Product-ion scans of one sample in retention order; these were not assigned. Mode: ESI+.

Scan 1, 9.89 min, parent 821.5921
mz[821.591]=100 mz[133.086]=22 mz[542.166]=20 mz[254.297]=19 mz[385.229]=16 mz[175.135]=16 mz[425.222]=15 mz[524.332]=14
mz[215.146]=14 mz[505.544]=13 mz[317.195]=12 mz[484.720]=12 mz[599.815]=12 mz[406.390]=11 mz[413.274]=11 mz[601.413]=11
mz[763.372]=11 mz[378.265]=11 mz[685.433]=11 mz[539.420]=11 mz[548.349]=11 mz[480.309]=10 mz[602.433]=10 mz[803.385]=10
mz[512.370]=10 mz[760.474]=10 mz[183.060]=10 mz[284.815]=10

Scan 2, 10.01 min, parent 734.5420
mz[734.552]=100 mz[120.966]=49 mz[592.532]=32 mz[265.245]=30 mz[255.119]=29 mz[273.190]=29 mz[157.129]=29 mz[591.532]=27
mz[115.075]=26 mz[358.837]=26 mz[107.967]=25 mz[319.206]=25 mz[359.192]=25 mz[597.490]=25 mz[593.560]=25 mz[190.896]=24
mz[603.383]=24 mz[175.130]=24 mz[367.166]=24 mz[184.073]=23 mz[313.841]=23 mz[666.568]=23 mz[199.169]=23 mz[306.806]=22
mz[339.281]=22 mz[669.491]=22 mz[166.094]=21 mz[327.316]=21

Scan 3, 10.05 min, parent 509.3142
mz[509.316]=100 mz[507.315]=10 mz[507.348]=10 mz[262.945]=9 mz[283.262]=9 mz[112.077]=8 mz[283.207]=8 mz[471.316]=7
mz[155.080]=7 mz[311.669]=7 mz[351.029]=6 mz[256.259]=6 mz[240.229]=6 mz[164.934]=6 mz[318.099]=6 mz[466.306]=6
mz[204.018]=6 mz[254.251]=6 mz[234.124]=6 mz[216.923]=6 mz[281.306]=6 mz[283.310]=6 mz[331.773]=6 mz[492.096]=6
mz[507.412]=5 mz[461.451]=5 mz[247.311]=5 mz[372.154]=5

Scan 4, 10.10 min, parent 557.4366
mz[557.435]=100 mz[513.347]=19 mz[457.283]=12 mz[157.104]=7 mz[185.085]=7 mz[176.066]=7 mz[441.464]=7 mz[513.261]=7
mz[200.059]=7 mz[248.231]=6 mz[347.151]=6 mz[536.358]=6 mz[484.129]=6 mz[555.367]=6 mz[535.939]=6 mz[119.088]=6
mz[135.114]=6 mz[402.228]=6 mz[458.290]=6 mz[554.392]=6 mz[184.907]=5 mz[337.233]=5 mz[425.973]=5 mz[520.465]=5
mz[271.235]=5 mz[554.351]=5 mz[344.851]=5 mz[440.387]=5

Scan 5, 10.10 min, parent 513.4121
mz[513.412]=100 mz[457.282]=23 mz[283.264]=16 mz[447.457]=10 mz[182.899]=10 mz[498.191]=10 mz[154.973]=9 mz[312.030]=9
mz[363.670]=9 mz[183.103]=9 mz[457.330]=9 mz[458.283]=9 mz[165.166]=9 mz[175.143]=9 mz[151.046]=9 mz[315.851]=9
mz[459.300]=8 mz[283.317]=8 mz[440.708]=8 mz[402.233]=8 mz[427.254]=8 mz[511.506]=8 mz[345.157]=8 mz[422.476]=7
mz[477.412]=7 mz[468.390]=7 mz[469.333]=7 mz[465.281]=7

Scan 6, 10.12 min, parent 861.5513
mz[415.173]=100 mz[527.299]=70 mz[471.241]=62 mz[528.302]=36 mz[563.226]=30 mz[472.237]=29 mz[581.236]=24 mz[843.536]=17
mz[582.232]=16 mz[267.121]=15 mz[638.313]=14 mz[675.350]=14 mz[529.303]=12 mz[564.228]=12 mz[620.289]=12 mz[637.297]=12
mz[731.414]=11 mz[583.360]=11 mz[676.352]=11 mz[853.572]=10 mz[222.145]=10 mz[748.581]=10 mz[592.607]=9 mz[861.553]=9
mz[429.282]=9 mz[430.288]=9 mz[583.395]=9 mz[228.191]=9

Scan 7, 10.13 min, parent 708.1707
mz[663.450]=100 mz[708.161]=83 mz[664.466]=41 mz[665.480]=27 mz[641.485]=26 mz[427.069]=24 mz[351.726]=23 mz[607.390]=23
mz[564.510]=22 mz[172.115]=21 mz[436.475]=21 mz[706.304]=21 mz[527.012]=21 mz[215.164]=20 mz[157.106]=20 mz[175.133]=19
mz[216.923]=19 mz[520.139]=19 mz[349.264]=18 mz[505.100]=18 mz[551.402]=18 mz[687.449]=18 mz[563.505]=18 mz[340.127]=18
mz[704.466]=17 mz[706.521]=17 mz[184.883]=16 mz[225.070]=16

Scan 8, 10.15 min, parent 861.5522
mz[415.176]=100 mz[471.238]=66 mz[527.297]=62 mz[528.297]=37 mz[416.179]=36 mz[472.235]=28 mz[731.405]=20 mz[638.314]=19
mz[693.356]=18 mz[296.188]=18 mz[267.116]=17 mz[582.230]=17 mz[244.170]=16 mz[619.305]=16 mz[728.988]=16 mz[323.025]=16
mz[733.427]=16 mz[405.177]=15 mz[332.218]=15 mz[563.332]=15 mz[801.531]=15 mz[247.164]=15 mz[620.284]=15 mz[417.250]=15
mz[639.279]=15 mz[323.103]=14 mz[445.034]=14 mz[464.213]=14

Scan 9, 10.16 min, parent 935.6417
mz[637.301]=100 mz[527.297]=94 mz[259.166]=56 mz[528.297]=49 mz[415.173]=47 mz[693.364]=44 mz[471.233]=36 mz[581.240]=33
mz[749.449]=30 mz[583.361]=29 mz[932.646]=29 mz[582.245]=28 mz[639.411]=26 mz[564.262]=25 mz[638.306]=25 mz[731.414]=25
mz[527.360]=24 mz[696.085]=22 mz[311.205]=22 mz[563.214]=21 mz[674.649]=21 mz[253.891]=21 mz[677.461]=21 mz[805.480]=21
mz[160.118]=20 mz[931.568]=20 mz[931.638]=20 mz[234.176]=20

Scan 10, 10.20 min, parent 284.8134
mz[186.054]=100 mz[175.062]=54 mz[146.060]=20 mz[188.071]=17 mz[200.067]=12 mz[68.014]=10 mz[176.074]=9 mz[189.083]=9
mz[213.900]=9 mz[196.067]=8 mz[158.851]=7 mz[214.082]=7 mz[111.968]=7 mz[181.070]=7 mz[228.107]=7 mz[58.018]=7
mz[227.019]=7 mz[230.105]=7 mz[80.923]=6 mz[184.076]=6 mz[159.064]=6 mz[174.058]=6 mz[149.055]=6 mz[187.059]=5
mz[202.089]=5 mz[216.118]=5 mz[120.047]=5 mz[282.832]=5

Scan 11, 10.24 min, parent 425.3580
mz[423.325]=100 mz[425.353]=28 mz[407.295]=12 mz[95.088]=6 mz[172.118]=6 mz[161.136]=5 mz[324.327]=5 mz[392.268]=5
mz[253.138]=5 mz[383.273]=5 mz[330.257]=5 mz[365.211]=5 mz[369.027]=5 mz[423.265]=5 mz[186.131]=4 mz[310.781]=4
mz[354.209]=4 mz[137.017]=4 mz[200.856]=4 mz[202.131]=4 mz[408.308]=4

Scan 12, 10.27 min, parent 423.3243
mz[423.323]=100 mz[109.100]=20 mz[255.135]=12 mz[393.291]=12 mz[225.001]=11 mz[95.084]=11 mz[207.096]=11 mz[182.195]=10
mz[164.918]=10 mz[382.164]=10 mz[155.087]=10 mz[274.990]=10 mz[111.079]=9 mz[245.838]=9 mz[305.195]=9 mz[149.025]=9
mz[421.192]=9 mz[408.296]=8 mz[153.933]=8 mz[297.116]=8 mz[348.352]=8 mz[393.264]=8 mz[407.293]=8 mz[263.311]=8
mz[347.310]=8 mz[350.336]=8 mz[263.828]=7 mz[421.259]=7

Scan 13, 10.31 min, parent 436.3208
mz[436.321]=100 mz[371.164]=9 mz[213.002]=7 mz[420.293]=7 mz[149.025]=7 mz[206.136]=7 mz[97.101]=6 mz[324.194]=6
mz[162.124]=6 mz[231.210]=6 mz[176.062]=6 mz[349.177]=6 mz[184.890]=6 mz[254.078]=6 mz[336.322]=5 mz[180.004]=5
mz[202.776]=5 mz[319.203]=5 mz[434.367]=5 mz[279.967]=5 mz[383.273]=5 mz[419.996]=5 mz[422.362]=5 mz[233.228]=5
mz[425.756]=5 mz[236.995]=5 mz[417.096]=5 mz[270.149]=4

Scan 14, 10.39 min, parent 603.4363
mz[363.178]=100 mz[603.432]=71 mz[420.232]=62 mz[546.381]=53 mz[307.110]=47 mz[475.318]=47 mz[419.233]=45 mz[364.179]=40
mz[471.394]=35 mz[176.062]=33 mz[232.112]=32 mz[115.072]=31 mz[379.995]=31 mz[497.278]=29 mz[97.103]=28 mz[154.983]=27
mz[601.355]=27 mz[209.127]=27 mz[251.047]=27 mz[476.326]=27 mz[421.239]=26 mz[352.901]=26 mz[416.240]=26 mz[227.086]=25
mz[365.185]=25 mz[540.320]=25 mz[265.935]=25 mz[420.297]=25

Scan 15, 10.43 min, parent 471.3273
mz[471.327]=100 mz[469.384]=27 mz[184.892]=23 mz[468.441]=18 mz[284.838]=16 mz[172.118]=15 mz[341.257]=15 mz[176.068]=14
mz[353.140]=14 mz[428.356]=14 mz[203.173]=13 mz[313.091]=13 mz[202.117]=12 mz[368.409]=12 mz[241.117]=12 mz[91.053]=11
mz[469.333]=11 mz[116.058]=11 mz[303.157]=11 mz[375.952]=11 mz[404.129]=11 mz[239.157]=11 mz[469.231]=11 mz[369.222]=10
mz[270.238]=9 mz[376.330]=9 mz[368.363]=9 mz[301.004]=9

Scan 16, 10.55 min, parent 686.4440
mz[549.485]=100 mz[686.436]=59 mz[617.513]=31 mz[683.433]=25 mz[164.036]=20 mz[684.438]=18 mz[164.009]=16 mz[287.185]=15
mz[349.303]=15 mz[200.127]=15 mz[611.395]=14 mz[175.132]=14 mz[647.060]=14 mz[286.185]=13 mz[388.110]=13 mz[520.801]=13
mz[157.126]=12 mz[545.448]=12 mz[667.532]=12 mz[269.872]=12 mz[618.612]=12 mz[161.086]=11 mz[255.125]=11 mz[255.166]=11
mz[389.207]=11 mz[413.765]=11 mz[458.892]=11 mz[593.973]=11

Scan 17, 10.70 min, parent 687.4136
mz[687.415]=100 mz[549.488]=54 mz[685.441]=30 mz[550.493]=20 mz[617.516]=16 mz[283.170]=9 mz[313.277]=8 mz[97.099]=8
mz[87.050]=7 mz[349.080]=7 mz[681.255]=7 mz[226.953]=7 mz[280.262]=7 mz[83.088]=7 mz[157.118]=7 mz[164.015]=7
mz[186.123]=7 mz[618.519]=7 mz[424.964]=7 mz[524.465]=7 mz[81.073]=7 mz[121.101]=7 mz[253.230]=7 mz[443.363]=6
mz[169.033]=6 mz[441.197]=6 mz[545.597]=6 mz[621.419]=6

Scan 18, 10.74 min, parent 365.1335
mz[183.184]=100 mz[349.316]=41 mz[293.093]=41 mz[244.198]=40 mz[321.127]=40 mz[159.073]=39 mz[184.190]=34 mz[249.194]=34
mz[363.345]=34 mz[292.063]=33 mz[274.147]=31 mz[365.138]=31 mz[309.101]=30 mz[323.178]=26 mz[324.327]=24 mz[317.202]=24
mz[255.144]=23 mz[363.170]=21 mz[111.077]=18

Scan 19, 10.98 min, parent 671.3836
mz[671.383]=100 mz[357.164]=14 mz[233.037]=13 mz[251.125]=13 mz[458.790]=13 mz[657.561]=13 mz[646.127]=12 mz[190.123]=12
mz[278.178]=12 mz[525.034]=12 mz[438.042]=12 mz[250.161]=11 mz[117.086]=11 mz[240.741]=11 mz[329.196]=11 mz[591.384]=11
mz[181.131]=11 mz[482.386]=11 mz[221.145]=10 mz[310.301]=10 mz[491.735]=10 mz[283.257]=10 mz[313.187]=10 mz[101.067]=10
mz[214.995]=10 mz[387.155]=10 mz[547.507]=10 mz[669.424]=10

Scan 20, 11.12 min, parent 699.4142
mz[699.413]=100 mz[645.365]=16 mz[226.954]=9 mz[589.306]=6 mz[646.370]=6 mz[568.306]=4 mz[590.303]=4 mz[645.463]=4
mz[467.306]=4 mz[527.240]=4 mz[87.052]=3 mz[182.187]=3 mz[233.182]=3 mz[329.910]=3 mz[107.971]=3 mz[242.276]=3
mz[594.515]=3 mz[675.280]=3 mz[697.544]=3 mz[288.942]=3 mz[371.253]=3 mz[385.229]=3 mz[187.081]=3 mz[618.958]=3
mz[622.395]=3 mz[286.986]=3 mz[351.871]=3 mz[437.987]=3

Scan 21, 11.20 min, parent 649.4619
mz[647.441]=100 mz[649.461]=54 mz[213.077]=22 mz[214.083]=22 mz[385.741]=15 mz[100.084]=14 mz[150.137]=14 mz[76.080]=13
mz[425.145]=13 mz[589.432]=13 mz[389.247]=13 mz[277.717]=13 mz[423.188]=13 mz[279.160]=13 mz[128.954]=12 mz[288.203]=12
mz[477.317]=12 mz[387.762]=12 mz[477.556]=12 mz[190.046]=12 mz[135.001]=11 mz[193.053]=11 mz[226.952]=11 mz[332.226]=11
mz[506.497]=11 mz[305.175]=11 mz[565.415]=11 mz[90.976]=11

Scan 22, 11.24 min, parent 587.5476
mz[587.546]=100 mz[207.022]=44 mz[565.865]=28 mz[118.088]=22 mz[197.113]=21 mz[90.976]=20 mz[80.944]=18 mz[119.914]=18
mz[162.132]=18 mz[249.040]=18 mz[158.961]=17 mz[545.435]=17 mz[105.073]=17 mz[190.905]=17 mz[290.171]=17 mz[358.209]=17
mz[192.005]=16 mz[471.079]=16 mz[121.914]=16 mz[541.445]=16 mz[120.988]=15 mz[419.023]=15 mz[450.909]=15 mz[474.304]=15
mz[207.208]=15 mz[422.207]=15 mz[319.001]=15 mz[584.304]=15

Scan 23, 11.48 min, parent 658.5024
mz[658.502]=100 mz[546.380]=22 mz[621.498]=18 mz[226.953]=17 mz[163.075]=16 mz[227.087]=16 mz[656.497]=16 mz[226.980]=15
mz[388.933]=14 mz[413.264]=14 mz[547.388]=14 mz[133.090]=14 mz[202.185]=14 mz[162.041]=13 mz[532.466]=13 mz[377.202]=13
mz[495.444]=13 mz[517.974]=13 mz[132.101]=12 mz[371.223]=12 mz[329.243]=12 mz[471.251]=12 mz[197.814]=12 mz[629.727]=12
mz[286.986]=12 mz[385.182]=11 mz[454.202]=11 mz[537.275]=11

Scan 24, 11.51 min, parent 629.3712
mz[629.370]=100 mz[496.254]=14 mz[242.991]=13 mz[277.101]=12 mz[90.978]=12 mz[185.895]=12 mz[343.925]=11 mz[626.414]=11
mz[158.965]=11 mz[284.818]=11 mz[115.096]=10 mz[168.034]=10 mz[355.973]=10 mz[627.575]=10 mz[252.879]=9 mz[507.400]=9
mz[351.294]=9 mz[139.145]=9 mz[184.891]=9 mz[561.639]=9 mz[446.915]=9 mz[466.408]=9 mz[585.399]=9 mz[475.108]=9
mz[175.035]=8 mz[298.025]=8 mz[403.186]=8 mz[270.986]=8

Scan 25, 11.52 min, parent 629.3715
mz[629.372]=100 mz[115.086]=18 mz[265.196]=11 mz[494.281]=10 mz[559.399]=8 mz[133.084]=7 mz[312.051]=7 mz[524.305]=7
mz[397.233]=7 mz[97.103]=7 mz[161.025]=7 mz[384.219]=7 mz[330.001]=7 mz[441.143]=7 mz[447.886]=7 mz[609.749]=7
mz[300.077]=7 mz[528.007]=7 mz[141.127]=6 mz[286.178]=6 mz[314.838]=6 mz[218.921]=6 mz[367.974]=6 mz[499.421]=6
mz[176.062]=6 mz[439.854]=6 mz[504.847]=6 mz[563.477]=6

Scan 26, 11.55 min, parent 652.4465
mz[495.264]=100 mz[551.330]=86 mz[607.400]=65 mz[608.401]=45 mz[552.334]=38 mz[439.204]=31 mz[496.271]=27 mz[134.147]=22
mz[650.432]=21 mz[261.011]=20 mz[90.987]=19 mz[497.283]=19 mz[608.475]=19 mz[311.304]=19 mz[191.122]=17 mz[409.345]=17
mz[175.954]=16 mz[650.570]=16 mz[556.582]=16 mz[244.055]=16 mz[486.963]=16 mz[171.029]=15 mz[397.210]=15 mz[297.291]=15
mz[176.063]=15 mz[557.361]=15 mz[649.412]=15 mz[240.969]=15

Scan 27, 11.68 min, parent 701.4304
mz[701.432]=100 mz[698.956]=13 mz[226.954]=11 mz[561.612]=11 mz[698.449]=11 mz[612.241]=10 mz[158.963]=9 mz[588.318]=9
mz[574.890]=9 mz[211.129]=9 mz[298.032]=9 mz[99.080]=8 mz[337.110]=8 mz[352.924]=8 mz[579.020]=8 mz[698.890]=8
mz[293.136]=8 mz[348.783]=8 mz[699.419]=8 mz[244.151]=7 mz[312.297]=7 mz[408.963]=7 mz[578.274]=7 mz[600.483]=7
mz[697.472]=7 mz[624.401]=7 mz[594.404]=7 mz[372.212]=7

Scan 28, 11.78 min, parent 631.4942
mz[474.314]=100 mz[530.377]=89 mz[586.436]=76 mz[587.445]=46 mz[531.379]=34 mz[475.316]=33 mz[419.251]=18 mz[474.366]=12
mz[361.224]=10 mz[90.977]=10 mz[588.440]=10 mz[184.893]=9 mz[476.322]=9 mz[629.489]=9 mz[473.168]=9 mz[324.201]=9
mz[497.388]=9 mz[418.251]=8 mz[629.083]=8 mz[278.947]=8 mz[175.032]=8 mz[628.768]=8 mz[427.191]=8 mz[531.488]=8
mz[628.529]=8 mz[452.158]=8 mz[283.166]=8 mz[319.142]=8

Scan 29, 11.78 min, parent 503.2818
mz[503.280]=100 mz[415.266]=16 mz[252.875]=15 mz[82.988]=15 mz[465.369]=14 mz[501.305]=13 mz[264.869]=13 mz[184.889]=13
mz[457.281]=12 mz[138.127]=11 mz[449.793]=11 mz[301.211]=11 mz[420.463]=11 mz[461.373]=11 mz[483.490]=11 mz[501.533]=11
mz[216.916]=11 mz[268.212]=11 mz[371.184]=11 mz[435.208]=11 mz[443.328]=11 mz[149.129]=10 mz[162.051]=10 mz[388.199]=10
mz[389.183]=10 mz[232.057]=10 mz[333.160]=10 mz[371.157]=10

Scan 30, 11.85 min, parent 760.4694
mz[760.467]=100 mz[554.302]=12 mz[452.771]=10 mz[177.063]=8 mz[244.167]=7 mz[132.103]=7 mz[176.063]=7 mz[543.369]=7
mz[702.446]=7 mz[758.507]=7 mz[557.083]=7 mz[555.299]=7 mz[437.883]=7 mz[695.010]=7 mz[167.056]=7 mz[258.284]=7
mz[756.994]=7 mz[87.045]=7 mz[629.457]=7 mz[267.197]=7 mz[441.238]=7 mz[750.883]=6 mz[641.484]=6 mz[475.000]=6
mz[124.037]=6 mz[383.117]=6 mz[758.019]=6 mz[234.169]=6

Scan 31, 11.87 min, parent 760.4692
mz[760.469]=100 mz[554.299]=7 mz[705.421]=7 mz[757.511]=6 mz[187.125]=6 mz[286.178]=5 mz[226.948]=5 mz[133.106]=5
mz[297.092]=5 mz[216.917]=5 mz[488.767]=5 mz[284.854]=4 mz[447.305]=4 mz[268.169]=4 mz[555.305]=4 mz[704.407]=4
mz[647.449]=4 mz[722.962]=4 mz[286.205]=4 mz[486.975]=4 mz[302.202]=4 mz[756.480]=4 mz[179.063]=4 mz[756.967]=4
mz[217.925]=4 mz[645.023]=4 mz[304.151]=4 mz[304.990]=4

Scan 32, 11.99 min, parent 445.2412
mz[445.243]=100 mz[399.237]=25 mz[442.438]=21 mz[221.156]=15 mz[326.202]=14 mz[158.963]=14 mz[400.234]=14 mz[158.017]=13
mz[100.048]=13 mz[176.041]=13 mz[249.072]=13 mz[428.430]=13 mz[443.333]=12 mz[253.224]=12 mz[443.263]=11 mz[172.034]=11
mz[359.207]=11 mz[331.197]=10 mz[443.225]=10 mz[176.066]=10 mz[416.800]=10 mz[139.075]=9 mz[238.860]=9 mz[316.248]=9
mz[341.191]=9 mz[183.082]=9 mz[241.043]=9 mz[371.269]=9

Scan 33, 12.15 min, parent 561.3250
mz[561.323]=100 mz[559.378]=61 mz[559.512]=38 mz[559.325]=21 mz[558.447]=21 mz[325.175]=20 mz[155.023]=15 mz[343.070]=15
mz[210.757]=15 mz[285.002]=14 mz[402.013]=14 mz[398.994]=14 mz[176.062]=13 mz[216.170]=13 mz[519.358]=13 mz[121.059]=13
mz[435.051]=13 mz[457.266]=13 mz[263.083]=13 mz[516.330]=13 mz[359.138]=12 mz[301.211]=12 mz[349.065]=12 mz[216.934]=11
mz[251.155]=11 mz[521.372]=11 mz[559.112]=11 mz[559.450]=11

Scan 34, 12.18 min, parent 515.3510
mz[515.356]=100 mz[176.065]=19 mz[513.365]=17 mz[498.915]=14 mz[257.276]=12 mz[175.072]=12 mz[454.122]=12 mz[513.393]=12
mz[471.277]=11 mz[415.400]=11 mz[177.071]=10 mz[513.426]=10 mz[199.132]=10 mz[305.102]=10 mz[187.990]=9 mz[246.808]=9
mz[296.192]=9 mz[389.070]=9 mz[286.259]=9 mz[469.310]=9 mz[140.064]=9 mz[174.940]=9 mz[195.102]=9 mz[175.954]=9
mz[471.393]=9 mz[284.265]=8 mz[257.199]=8 mz[310.840]=8

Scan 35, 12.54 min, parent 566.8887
mz[226.951]=100 mz[563.329]=20 mz[363.924]=19 mz[227.948]=18 mz[310.304]=15 mz[243.968]=14 mz[350.277]=13 mz[300.304]=12
mz[228.960]=12 mz[325.054]=12 mz[254.154]=12 mz[443.011]=12 mz[310.977]=11 mz[159.967]=11 mz[282.285]=11 mz[362.924]=11
mz[324.047]=11 mz[158.967]=11 mz[366.983]=10 mz[290.956]=10 mz[90.977]=10 mz[295.979]=10 mz[298.980]=10 mz[298.021]=10
mz[529.593]=10 mz[544.417]=10 mz[565.372]=10 mz[254.817]=9

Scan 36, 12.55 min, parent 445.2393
mz[445.238]=100 mz[240.973]=17 mz[107.967]=15 mz[260.096]=14 mz[139.075]=13 mz[359.172]=13 mz[356.367]=13 mz[208.963]=11
mz[401.221]=11 mz[171.024]=11 mz[221.206]=11 mz[226.958]=11 mz[176.062]=10 mz[443.339]=10 mz[206.887]=10 mz[343.129]=10
mz[399.233]=10 mz[175.040]=10 mz[341.184]=9 mz[241.012]=9 mz[385.193]=9 mz[428.446]=9 mz[443.266]=9 mz[195.992]=8
mz[358.205]=8 mz[300.136]=8 mz[209.126]=8 mz[331.208]=8

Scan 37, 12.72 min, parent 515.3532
mz[515.351]=100 mz[176.066]=19 mz[497.477]=19 mz[162.053]=18 mz[57.970]=17 mz[90.979]=17 mz[343.232]=16 mz[469.306]=15
mz[472.455]=14 mz[175.038]=13 mz[417.205]=13 mz[226.943]=12 mz[347.010]=12 mz[252.967]=12 mz[512.383]=12 mz[397.157]=11
mz[419.189]=11 mz[329.076]=10 mz[161.020]=10 mz[419.262]=10 mz[412.233]=10 mz[489.220]=10 mz[138.043]=9 mz[177.053]=9
mz[161.096]=9 mz[174.008]=9 mz[211.034]=9 mz[311.970]=9

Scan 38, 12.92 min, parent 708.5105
mz[607.388]=100 mz[663.449]=65 mz[551.326]=59 mz[495.263]=45 mz[664.459]=35 mz[552.330]=33 mz[608.393]=25 mz[496.272]=20
mz[552.414]=18 mz[665.457]=12 mz[609.394]=11 mz[439.204]=11 mz[262.252]=10 mz[287.146]=10 mz[571.571]=10 mz[326.288]=10
mz[351.163]=9 mz[445.240]=9 mz[705.502]=9 mz[706.440]=9 mz[273.177]=9 mz[416.276]=9 mz[90.977]=9 mz[327.290]=9
mz[515.420]=9 mz[107.066]=9 mz[163.103]=9 mz[164.015]=9

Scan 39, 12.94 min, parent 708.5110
mz[607.391]=100 mz[663.454]=74 mz[551.330]=68 mz[495.266]=61 mz[608.393]=46 mz[664.456]=32 mz[552.328]=30 mz[496.273]=13
mz[439.193]=9 mz[665.463]=9 mz[609.400]=7 mz[552.407]=6 mz[497.272]=6 mz[440.216]=5 mz[553.332]=5 mz[184.894]=5
mz[386.971]=5 mz[81.071]=4 mz[466.280]=4 mz[367.002]=4 mz[642.492]=4

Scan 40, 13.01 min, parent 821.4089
mz[685.435]=100 mz[686.437]=56 mz[687.438]=15 mz[158.095]=9 mz[158.149]=9 mz[156.141]=8 mz[685.518]=7 mz[106.022]=7
mz[244.163]=6 mz[92.925]=6 mz[617.746]=6 mz[545.080]=5 mz[652.380]=5 mz[688.506]=5 mz[607.389]=5 mz[679.449]=5
mz[634.424]=5 mz[636.740]=5 mz[817.583]=5 mz[464.084]=5 mz[345.819]=4 mz[439.174]=4 mz[818.640]=4 mz[158.963]=4
mz[562.176]=4 mz[741.927]=4 mz[621.240]=4 mz[294.947]=4

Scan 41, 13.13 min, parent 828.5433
mz[166.097]=100 mz[124.087]=22 mz[165.115]=21 mz[167.091]=15 mz[760.478]=14 mz[163.098]=12 mz[686.456]=11 mz[169.126]=9
mz[607.389]=9 mz[276.043]=9 mz[421.880]=9 mz[168.089]=8 mz[552.359]=8 mz[162.101]=8 mz[533.177]=8 mz[761.476]=8
mz[685.435]=8 mz[149.059]=8 mz[201.993]=8 mz[218.927]=8 mz[413.030]=8 mz[664.458]=8 mz[226.953]=7 mz[675.993]=7
mz[551.388]=7 mz[336.912]=7 mz[495.274]=7 mz[125.071]=7

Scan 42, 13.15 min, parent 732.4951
mz[687.441]=100 mz[688.445]=53 mz[686.432]=13 mz[687.354]=7 mz[689.457]=7 mz[670.505]=6 mz[602.984]=6 mz[172.133]=6
mz[134.018]=6 mz[289.196]=6 mz[607.390]=5 mz[663.453]=5 mz[590.510]=5 mz[299.198]=5 mz[413.215]=5 mz[639.412]=5
mz[423.281]=4 mz[184.070]=4 mz[469.053]=4 mz[690.453]=4 mz[330.904]=4 mz[362.935]=4

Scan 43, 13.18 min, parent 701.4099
mz[226.951]=100 mz[701.406]=72 mz[362.928]=30 mz[294.943]=24 mz[564.517]=22 mz[120.966]=21 mz[206.136]=15 mz[636.621]=14
mz[177.119]=14 mz[200.946]=14 mz[226.046]=13 mz[226.992]=13 mz[243.943]=13 mz[563.491]=12 mz[312.048]=12 mz[698.449]=12
mz[216.142]=11 mz[325.269]=11 mz[329.243]=11 mz[113.104]=11 mz[530.825]=11 mz[698.957]=11 mz[244.124]=10 mz[432.877]=10
mz[575.295]=10 mz[683.738]=10 mz[164.008]=10 mz[287.967]=10

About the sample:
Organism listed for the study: Homo sapiens
Acquired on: maXis
Preparation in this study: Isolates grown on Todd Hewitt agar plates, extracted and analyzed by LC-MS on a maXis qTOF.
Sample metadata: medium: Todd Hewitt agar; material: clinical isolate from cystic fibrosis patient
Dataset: CF Strains Todd Hewitt Agar
